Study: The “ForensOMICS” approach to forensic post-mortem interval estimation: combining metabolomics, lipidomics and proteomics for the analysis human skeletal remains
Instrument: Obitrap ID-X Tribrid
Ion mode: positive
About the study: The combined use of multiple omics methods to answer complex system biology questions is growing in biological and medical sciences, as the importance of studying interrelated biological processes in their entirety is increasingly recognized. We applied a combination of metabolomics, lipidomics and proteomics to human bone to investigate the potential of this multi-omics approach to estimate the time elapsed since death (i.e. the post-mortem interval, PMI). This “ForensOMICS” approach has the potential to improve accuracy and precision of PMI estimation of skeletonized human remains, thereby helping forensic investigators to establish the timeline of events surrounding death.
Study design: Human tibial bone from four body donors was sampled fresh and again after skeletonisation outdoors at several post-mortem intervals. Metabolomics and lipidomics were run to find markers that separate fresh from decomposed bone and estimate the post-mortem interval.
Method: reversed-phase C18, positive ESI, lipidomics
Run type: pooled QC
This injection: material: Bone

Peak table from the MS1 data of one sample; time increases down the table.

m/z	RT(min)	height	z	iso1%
885.782	10.95	6.5e5	-	-
903.132	10.95	6.4e5	-	-
608.100	10.95	6.1e5	-	-
553.022	10.95	6.1e5	-	-
754.477	10.95	6.0e5	-	-
863.538	10.95	5.8e5	-	-
717.523	10.95	5.3e5	-	-
840.710	10.95	5.2e5	-	-
705.986	10.95	5.1e5	-	-
924.818	10.95	5.1e5	-	-
949.783	10.95	5.0e5	-	-
896.792	10.95	2.2e6	1	45
613.097	10.96	6.5e5	-	-
717.602	10.96	5.6e5	-	-
661.490	10.96	5.2e5	-	-
534.723	10.96	5.0e5	-	-
743.618	10.98	1.4e6	1	53
923.814	10.98	8.7e5	-	-
873.716	10.98	7.4e5	-	-
894.774	11.00	1.1e6	1	73
678.677	11.00	8.3e5	-	-
621.772	11.01	1.8e6	-	-
922.809	11.01	1.5e6	-	-
504.703	11.01	7.0e5	-	-
642.114	11.01	6.4e5	3	66
582.039	11.01	6.3e5	-	-
639.476	11.01	5.1e5	-	-
568.480	11.01	4.9e5	-	-
548.729	11.02	2.0e6	-	-
506.394	11.02	8.0e5	-	-
695.484	11.02	6.4e5	-	-
843.708	11.02	5.0e5	-	-
422.386	11.02	4.8e5	-	-
869.722	11.03	2.3e6	1	61
795.649	11.03	2.1e6	1	54
838.750	11.03	1.3e6	1	78
622.441	11.03	1.2e6	-	-
708.514	11.03	8.8e5	-	-
970.843	11.03	8.2e5	-	-
906.813	11.03	6.8e5	1	53
793.567	11.03	6.0e5	-	-
932.640	11.03	5.4e5	-	-
932.830	11.03	5.3e5	-	-
903.132	11.03	5.3e5	-	-
846.747	11.10	9.4e5	-	-
821.665	11.10	2.2e6	1	58
651.791	11.11	8.7e5	-	-
505.893	11.12	2.3e6	-	-
491.376	11.12	1.8e6	-	-
528.408	11.12	1.3e6	-	-
493.652	11.12	1.0e6	-	-
695.149	11.12	6.5e5	-	-
582.373	11.12	5.8e5	-	-
771.554	11.12	5.2e5	-	-
968.669	11.12	4.8e5	-	-
964.855	11.14	2.0e6	1	61
915.765	11.14	5.3e5	-	-
642.447	11.14	4.9e5	-	-
941.780	11.15	1.8e6	-	-
910.808	11.15	1.5e6	1	57
464.301	11.15	5.3e5	-	-
534.054	11.16	1.8e6	-	-
922.757	11.16	1.5e6	-	-
871.758	11.16	1.4e6	1	38
608.100	11.16	6.2e5	-	-
847.680	11.18	1.3e6	-	-
367.338	11.21	8.7e5	-	-
942.782	11.21	8.3e5	-	-
848.683	11.21	7.1e5	-	-
873.695	11.22	9.8e5	1	62
752.678	11.22	6.8e5	1	48
898.778	11.22	6.5e5	-	-
966.863	11.22	5.2e5	-	-
577.746	11.23	2.3e6	-	-
593.090	11.23	1.6e6	-	-
539.051	11.23	1.5e6	3	95
568.736	11.23	1.4e6	-	-
491.877	11.23	1.2e6	-	-
778.694	11.23	1.2e6	1	52
637.116	11.23	9.6e5	-	-
665.799	11.23	9.2e5	-	-
749.542	11.23	7.1e5	-	-
602.946	11.23	6.9e5	-	-
806.723	11.23	6.8e5	-	-
622.775	11.23	6.2e5	-	-
780.707	11.23	5.9e5	-	-
798.503	11.23	5.4e5	-	-
452.360	11.23	5.4e5	-	-
896.767	11.25	2.0e6	-	-
567.363	11.25	8.8e5	-	-
523.672	11.25	5.6e5	-	-
513.890	11.27	1.7e6	2	48
469.362	11.27	1.0e6	-	-
900.715	11.27	8.5e5	1	40
892.836	11.27	5.3e5	-	-
710.646	11.28	1.2e6	1	51
804.709	11.28	1.2e6	1	51
864.803	11.28	1.0e6	1	81
682.615	11.28	6.4e5	1	55
899.711	11.29	1.2e6	-	-
832.739	11.29	7.5e5	1	46
949.863	11.31	7.6e5	-	-
950.799	11.33	5.7e5	1	75
948.787	11.35	5.0e5	-	-
508.458	11.35	4.8e5	-	-
925.784	11.38	1.0e6	1	66
549.064	11.39	1.2e6	-	-
594.948	11.39	9.2e5	-	-
627.772	11.39	6.7e5	-	-
830.722	11.39	6.4e5	1	76
642.447	11.39	5.0e5	-	-
607.431	11.40	1.9e6	-	-
523.002	11.40	1.1e6	-	-
504.369	11.40	7.3e5	-	-
856.740	11.40	6.0e5	-	-
508.327	11.41	1.0e6	-	-
829.708	11.41	7.2e5	-	-
519.044	11.44	1.7e6	-	-
554.061	11.44	1.3e6	-	-
745.633	11.44	1.0e6	1	71
612.428	11.44	1.0e6	-	-
581.704	11.44	9.6e5	-	-
611.054	11.44	8.3e5	-	-
464.301	11.44	7.4e5	-	-
539.720	11.44	7.2e5	-	-
813.640	11.44	5.7e5	-	-
710.450	11.44	5.4e5	-	-
510.369	11.44	5.2e5	-	-
524.376	11.45	1.2e6	-	-
479.311	11.45	6.4e5	-	-
656.455	11.45	6.1e5	-	-
572.434	11.46	2.3e6	-	-
627.104	11.46	8.7e5	-	-
469.864	11.46	7.3e5	-	-
910.626	11.46	5.4e5	-	-
614.450	11.46	5.3e5	-	-
793.567	11.46	4.9e5	-	-
683.974	11.46	4.9e5	-	-
582.039	11.47	8.6e5	-	-
578.749	11.47	6.4e5	-	-
564.360	11.47	6.1e5	-	-
834.755	11.47	5.6e5	1	77
920.771	11.48	1.9e6	1	63
602.444	11.48	1.8e6	-	-
866.782	11.48	1.8e6	1	50
638.974	11.48	1.3e6	-	-
598.087	11.48	1.2e6	3	63
524.710	11.48	1.1e6	-	-
509.701	11.48	1.0e6	-	-
599.883	11.48	6.2e5	-	-
948.799	11.48	6.2e5	-	-
695.148	11.48	6.1e5	-	-
1184.847	11.49	1.7e6	1	59
946.155	11.49	1.3e6	-	-
968.168	11.49	1.2e6	-	-
909.624	11.49	1.1e6	-	-
572.935	11.49	6.3e5	-	-
950.727	11.49	6.2e5	-	-
871.744	11.49	5.3e5	-	-
862.675	11.49	5.2e5	-	-
701.562	11.49	5.1e5	-	-
861.775	11.49	5.0e5	-	-
840.657	11.52	6.5e5	-	-
658.477	11.52	6.1e5	-	-
469.394	11.52	5.8e5	-	-
860.770	11.53	7.1e5	-	-
656.789	11.54	6.7e5	-	-
875.783	11.55	8.7e5	-	-
839.653	11.55	7.9e5	-	-
886.785	11.56	1.0e6	-	-
866.672	11.56	5.7e5	-	-
580.932	11.56	5.5e5	-	-
592.755	11.58	2.3e6	-	-
901.798	11.58	1.1e6	-	-
865.669	11.58	8.0e5	-	-
887.790	11.58	6.6e5	-	-
550.922	11.58	5.3e5	-	-
661.489	11.58	5.1e5	-	-
636.448	11.59	1.4e6	-	-
804.782	11.59	8.0e5	1	63
912.802	11.59	6.0e5	-	-
1012.194	11.59	5.1e5	-	-
627.438	11.60	6.8e5	-	-
892.689	11.62	5.0e5	-	-
868.740	11.63	6.1e5	1	79
683.502	11.64	5.5e5	-	-
622.106	11.67	2.0e6	-	-
902.630	11.67	1.7e6	-	-
917.701	11.67	1.1e6	1	66
538.013	11.67	9.6e5	-	-
891.685	11.67	9.1e5	-	-
637.116	11.67	8.5e5	-	-
938.817	11.67	6.8e5	1	46
525.044	11.67	5.8e5	-	-
946.788	11.68	9.8e5	1	86
948.801	11.68	8.7e5	-	-
809.742	11.69	8.0e5	-	-
754.694	11.69	6.4e5	-	-
564.073	11.69	5.8e5	-	-
584.438	11.69	5.7e5	-	-
